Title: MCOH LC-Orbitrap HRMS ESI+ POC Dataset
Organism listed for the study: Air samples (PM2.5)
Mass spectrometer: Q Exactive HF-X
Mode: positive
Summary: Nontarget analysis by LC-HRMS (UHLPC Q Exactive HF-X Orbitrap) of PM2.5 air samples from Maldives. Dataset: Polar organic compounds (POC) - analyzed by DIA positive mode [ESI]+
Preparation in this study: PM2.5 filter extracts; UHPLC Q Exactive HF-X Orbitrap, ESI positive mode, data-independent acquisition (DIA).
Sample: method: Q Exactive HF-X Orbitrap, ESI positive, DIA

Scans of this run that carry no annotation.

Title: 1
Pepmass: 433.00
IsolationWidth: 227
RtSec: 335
mzs: [227.176,249.157,100.116,55.055,228.179,196.170,198.185,83.093,395.216,250.161]
intensities: [100,37,34,25,13,10,9,8,5,5]

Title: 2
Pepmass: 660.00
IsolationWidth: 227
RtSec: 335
mzs: [249.158,100.116,198.186,227.176,599.402,621.384,196.170,182.154,97.068,55.055]
intensities: [100,67,44,38,35,34,32,24,24,22]

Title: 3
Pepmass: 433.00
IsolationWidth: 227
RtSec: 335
mzs: [227.176,249.158,100.116,55.055,228.179,196.170,198.185,83.093,395.216,250.161]
intensities: [100,37,36,24,14,11,10,7,5,5]

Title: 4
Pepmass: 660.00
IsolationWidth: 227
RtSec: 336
mzs: [249.158,100.116,227.176,198.186,196.170,621.384,599.402,182.154,97.068,111.044]
intensities: [100,65,43,41,39,38,36,24,24,22]

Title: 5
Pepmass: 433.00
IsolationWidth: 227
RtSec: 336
mzs: [227.176,249.157,100.116,55.055,228.179,196.170,198.185,83.093,395.215,250.161]
intensities: [100,38,36,25,13,11,11,9,5,5]

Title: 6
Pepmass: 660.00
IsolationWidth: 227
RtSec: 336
mzs: [249.158,100.116,198.185,227.176,196.170,599.402,621.384,97.068,182.154,81.077]
intensities: [100,69,44,42,39,36,31,30,30,24]

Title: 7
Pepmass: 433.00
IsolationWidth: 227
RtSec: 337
mzs: [227.176,249.157,100.116,55.055,228.179,196.170,198.185,83.093,250.161,395.215]
intensities: [100,37,35,25,13,12,11,8,4,4]

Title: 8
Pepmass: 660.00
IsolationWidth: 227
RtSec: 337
mzs: [249.158,100.116,198.186,196.170,227.176,621.384,599.402,182.154,97.068,55.055]
intensities: [100,68,46,44,42,36,31,26,23,22]

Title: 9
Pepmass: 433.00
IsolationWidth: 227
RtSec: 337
mzs: [227.176,100.116,249.157,55.055,228.179,196.170,198.185,83.093,250.161,209.165]
intensities: [100,36,35,25,13,12,11,8,5,4]

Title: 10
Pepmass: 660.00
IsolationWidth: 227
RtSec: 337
mzs: [249.158,100.116,198.186,196.170,227.176,599.403,621.384,182.154,97.068,111.044]
intensities: [100,74,47,43,42,35,35,29,27,26]

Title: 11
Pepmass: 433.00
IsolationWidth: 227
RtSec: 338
mzs: [227.176,100.116,249.158,55.055,228.179,196.170,198.185,83.093,395.216,209.165]
intensities: [100,37,34,27,13,12,12,8,5,5]

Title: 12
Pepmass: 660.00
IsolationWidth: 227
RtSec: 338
mzs: [249.158,100.116,198.185,196.170,227.176,599.402,621.384,182.154,97.068,111.044]
intensities: [100,70,53,48,45,33,31,28,27,25]

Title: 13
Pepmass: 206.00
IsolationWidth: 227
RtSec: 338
mzs: [100.116,55.055,83.093,101.118,59.061,73.076,198.185,97.068,81.077,53.039]
intensities: [100,19,10,6,6,6,5,3,3,3]

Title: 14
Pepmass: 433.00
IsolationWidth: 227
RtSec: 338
mzs: [227.176,100.116,249.158,55.055,228.179,196.170,198.185,83.093,250.161,81.077]
intensities: [100,37,36,26,13,13,12,9,5,4]

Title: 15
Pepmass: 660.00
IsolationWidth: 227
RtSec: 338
mzs: [249.158,100.116,198.186,196.170,227.176,621.384,599.402,182.154,97.068,91.060]
intensities: [100,61,53,48,40,38,38,29,23,22]

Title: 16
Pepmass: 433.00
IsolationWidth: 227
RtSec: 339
mzs: [227.176,249.157,100.116,55.055,196.170,228.179,198.185,83.093,395.216,81.077]
intensities: [100,38,37,25,14,13,13,9,5,4]

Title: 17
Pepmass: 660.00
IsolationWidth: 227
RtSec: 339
mzs: [249.158,100.116,198.186,196.170,227.176,599.402,621.384,182.154,97.068,91.059]
intensities: [100,72,59,46,42,42,40,34,30,28]

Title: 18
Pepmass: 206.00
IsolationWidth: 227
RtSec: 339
mzs: [100.116,55.055,83.093,101.118,73.076,59.061,198.186,97.068,81.077,53.039]
intensities: [100,16,10,7,5,5,4,3,3,2]

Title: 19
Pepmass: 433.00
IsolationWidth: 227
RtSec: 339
mzs: [227.176,100.116,249.158,55.055,196.170,198.185,228.179,83.093,250.161,97.068]
intensities: [100,37,36,25,14,13,13,8,5,5]

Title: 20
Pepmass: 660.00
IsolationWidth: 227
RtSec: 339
mzs: [249.158,100.116,198.186,196.170,621.384,227.176,599.402,91.060,182.154,97.068]
intensities: [100,67,64,50,45,45,40,30,29,27]

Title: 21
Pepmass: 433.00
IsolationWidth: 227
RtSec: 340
mzs: [227.176,249.158,100.116,55.055,196.170,198.185,228.179,83.093,250.161,395.216]
intensities: [100,37,35,24,14,14,12,9,5,5]

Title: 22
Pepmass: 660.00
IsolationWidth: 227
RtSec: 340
mzs: [249.158,100.116,198.186,196.170,621.384,227.176,599.403,91.060,182.154,97.068]
intensities: [100,74,72,56,51,49,46,40,35,27]

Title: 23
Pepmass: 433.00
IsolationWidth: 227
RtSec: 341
mzs: [227.176,249.157,100.116,55.055,196.170,198.185,228.179,83.093,97.068,81.077]
intensities: [100,36,36,26,15,15,12,9,5,5]

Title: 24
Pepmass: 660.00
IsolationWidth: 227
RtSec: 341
mzs: [249.158,100.116,198.186,196.170,599.402,621.384,227.176,91.059,182.154,97.068]
intensities: [100,75,72,63,43,43,39,34,31,28]

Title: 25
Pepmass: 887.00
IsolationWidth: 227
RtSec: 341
mzs: [91.059,164.921,142.939,232.986,264.934,196.170,85.035,180.895,145.050,198.185]
intensities: [100,71,62,51,47,44,38,37,34,32]

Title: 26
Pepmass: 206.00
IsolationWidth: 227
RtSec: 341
mzs: [100.116,55.055,83.093,198.185,73.076,101.118,59.061,97.068,81.077,53.039]
intensities: [100,17,10,7,6,6,5,4,3,3]

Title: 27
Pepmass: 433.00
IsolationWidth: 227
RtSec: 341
mzs: [227.176,100.116,249.157,55.055,198.185,196.170,228.179,83.093,97.068,81.077]
intensities: [100,41,35,30,18,16,13,10,6,5]

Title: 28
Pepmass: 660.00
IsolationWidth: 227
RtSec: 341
mzs: [249.158,198.186,100.116,196.170,621.384,599.403,227.176,182.154,91.060,97.068]
intensities: [100,76,76,57,51,46,45,33,33,31]

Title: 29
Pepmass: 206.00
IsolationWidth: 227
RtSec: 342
mzs: [100.116,55.055,83.093,101.118,59.061,198.185,73.076,81.077,97.068,53.039]
intensities: [100,18,10,7,6,5,5,4,3,2]

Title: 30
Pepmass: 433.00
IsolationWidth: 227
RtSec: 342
mzs: [227.176,100.116,249.157,55.055,198.185,196.170,228.179,83.093,250.161,97.068]
intensities: [100,34,34,26,18,17,13,9,5,5]

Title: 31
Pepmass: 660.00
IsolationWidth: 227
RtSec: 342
mzs: [249.158,100.116,198.186,196.170,599.402,621.384,227.176,182.154,97.068,83.093]
intensities: [100,87,85,65,52,48,40,38,36,31]

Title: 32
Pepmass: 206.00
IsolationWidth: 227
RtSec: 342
mzs: [100.116,55.055,83.093,101.118,198.185,73.076,59.061,97.068,81.077,79.059]
intensities: [100,17,10,6,6,6,6,4,4,3]

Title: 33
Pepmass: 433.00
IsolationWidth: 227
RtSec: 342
mzs: [227.175,249.157,100.116,55.055,198.185,196.170,228.179,83.093,395.215,81.077]
intensities: [100,37,34,25,20,18,12,8,6,5]

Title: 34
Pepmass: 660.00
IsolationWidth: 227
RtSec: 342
mzs: [249.158,198.185,100.116,196.170,599.402,621.384,227.176,182.154,97.068,83.093]
intensities: [100,98,79,65,50,50,42,40,35,34]

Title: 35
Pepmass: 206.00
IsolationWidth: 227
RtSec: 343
mzs: [100.116,55.055,83.093,198.185,73.076,101.118,59.061,81.077,97.068,53.039]
intensities: [100,17,12,7,6,6,6,5,4,3]

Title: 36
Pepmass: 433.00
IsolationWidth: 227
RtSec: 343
mzs: [227.176,100.116,249.158,55.055,198.185,196.170,228.179,83.093,81.077,395.216]
intensities: [100,36,34,29,24,20,13,10,6,6]

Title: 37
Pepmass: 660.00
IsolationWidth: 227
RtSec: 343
mzs: [249.158,198.186,100.116,196.170,599.402,621.384,227.176,182.154,97.068,83.093]
intensities: [100,98,80,65,58,53,40,38,34,31]

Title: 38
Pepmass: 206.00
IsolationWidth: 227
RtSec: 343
mzs: [100.116,55.055,83.093,198.185,73.076,101.118,81.077,59.061,97.068,79.059]
intensities: [100,16,12,9,7,6,6,5,5,3]

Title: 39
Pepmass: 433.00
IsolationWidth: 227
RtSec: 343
mzs: [227.176,100.116,249.157,55.055,198.185,196.170,228.179,83.093,81.077,97.068]
intensities: [100,37,35,30,29,21,12,11,8,6]

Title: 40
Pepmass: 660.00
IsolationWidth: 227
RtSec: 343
mzs: [198.185,249.158,100.116,196.170,621.384,599.402,182.154,227.176,83.093,97.068]
intensities: [100,84,78,62,49,46,40,31,31,27]

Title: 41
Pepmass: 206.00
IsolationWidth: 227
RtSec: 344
mzs: [100.116,55.055,83.093,198.185,73.076,101.118,59.061,81.077,97.068,79.059]
intensities: [100,18,12,9,7,7,6,6,4,3]

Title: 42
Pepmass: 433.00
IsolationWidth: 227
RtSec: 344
mzs: [227.175,198.185,100.116,249.157,55.055,196.170,228.179,83.093,81.077,395.215]
intensities: [100,37,37,31,31,23,12,11,9,7]

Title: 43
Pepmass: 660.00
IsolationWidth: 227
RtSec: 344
mzs: [198.186,249.158,100.116,196.170,599.402,621.384,182.154,227.176,81.077,97.068]
intensities: [100,61,57,45,45,37,33,25,22,22]

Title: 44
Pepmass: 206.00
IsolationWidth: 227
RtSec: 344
mzs: [100.116,55.055,83.093,198.185,81.077,101.118,73.076,59.061,97.068,79.059]
intensities: [100,18,13,9,7,7,6,5,5,3]

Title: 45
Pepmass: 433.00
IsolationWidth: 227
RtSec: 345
mzs: [227.175,198.185,100.116,55.055,249.157,196.170,81.077,228.179,83.093,395.216]
intensities: [100,47,43,35,30,23,13,13,13,8]

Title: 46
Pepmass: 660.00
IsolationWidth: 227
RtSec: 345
mzs: [198.185,100.116,249.158,599.402,196.170,182.154,621.384,81.077,83.093,97.068]
intensities: [100,57,42,39,37,29,28,23,22,20]

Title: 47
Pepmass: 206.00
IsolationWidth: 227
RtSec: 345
mzs: [100.116,55.055,83.093,198.185,81.077,73.076,59.061,101.118,97.068,79.059]
intensities: [100,20,13,11,9,9,6,6,5,4]

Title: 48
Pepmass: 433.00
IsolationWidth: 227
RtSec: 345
mzs: [227.175,198.185,100.116,55.055,249.157,196.170,81.077,83.093,228.179,102.130]
intensities: [100,69,42,42,28,27,17,14,12,11]

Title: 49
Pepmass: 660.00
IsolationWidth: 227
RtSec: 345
mzs: [198.185,100.116,599.402,249.158,196.170,182.154,81.077,621.384,83.093,97.068]
intensities: [100,42,29,26,26,22,20,20,17,13]

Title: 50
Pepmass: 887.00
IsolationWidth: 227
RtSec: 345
mzs: [198.185,164.921,142.939,196.170,180.895,180.175,91.063,112.896,111.044,115.039]
intensities: [100,88,73,44,41,40,38,36,29,28]

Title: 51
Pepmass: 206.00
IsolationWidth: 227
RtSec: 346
mzs: [100.116,55.055,83.093,198.185,81.077,73.076,101.118,97.068,59.061,79.059]
intensities: [100,21,15,15,13,10,7,6,6,4]

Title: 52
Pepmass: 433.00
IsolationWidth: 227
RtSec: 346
mzs: [227.176,198.185,100.116,55.055,196.170,249.157,81.077,83.093,228.179,102.130]
intensities: [100,86,46,45,27,23,19,16,14,14]

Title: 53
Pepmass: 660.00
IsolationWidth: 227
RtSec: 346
mzs: [198.185,100.116,599.402,196.170,249.158,81.077,182.154,621.384,83.093,199.189]
intensities: [100,37,28,23,21,19,19,18,16,15]

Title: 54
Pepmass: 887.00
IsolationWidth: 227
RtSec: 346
mzs: [198.185,164.921,142.939,180.175,180.895,196.170,91.063,85.035,112.896,100.116]
intensities: [100,62,54,33,31,29,29,27,23,23]

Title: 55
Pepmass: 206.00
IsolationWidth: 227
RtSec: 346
mzs: [100.116,55.055,198.185,83.093,81.077,73.076,59.061,101.118,97.068,79.059]
intensities: [100,24,17,17,12,11,7,6,6,5]

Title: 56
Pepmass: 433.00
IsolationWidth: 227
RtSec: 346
mzs: [227.176,198.185,100.116,55.055,196.170,81.077,249.158,83.093,102.130,210.149]
intensities: [100,97,53,51,29,26,23,19,18,16]

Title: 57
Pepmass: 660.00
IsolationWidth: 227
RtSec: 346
mzs: [198.186,100.116,599.402,196.170,81.077,182.154,249.158,83.093,621.384,199.189]
intensities: [100,37,28,25,20,20,17,16,15,13]

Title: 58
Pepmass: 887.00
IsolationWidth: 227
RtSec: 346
mzs: [198.185,164.921,142.939,180.895,180.175,196.170,100.116,91.063,85.035,111.044]
intensities: [100,61,49,41,38,38,27,27,23,22]

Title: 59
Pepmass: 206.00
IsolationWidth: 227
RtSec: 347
mzs: [100.116,55.055,198.185,83.093,73.076,81.077,59.061,101.118,97.068,53.039]
intensities: [100,22,19,19,14,14,7,6,6,5]

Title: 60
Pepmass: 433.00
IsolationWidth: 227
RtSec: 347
mzs: [227.176,198.185,55.055,100.116,196.170,102.130,81.077,210.149,249.158,83.093]
intensities: [100,94,55,53,31,25,25,19,19,18]
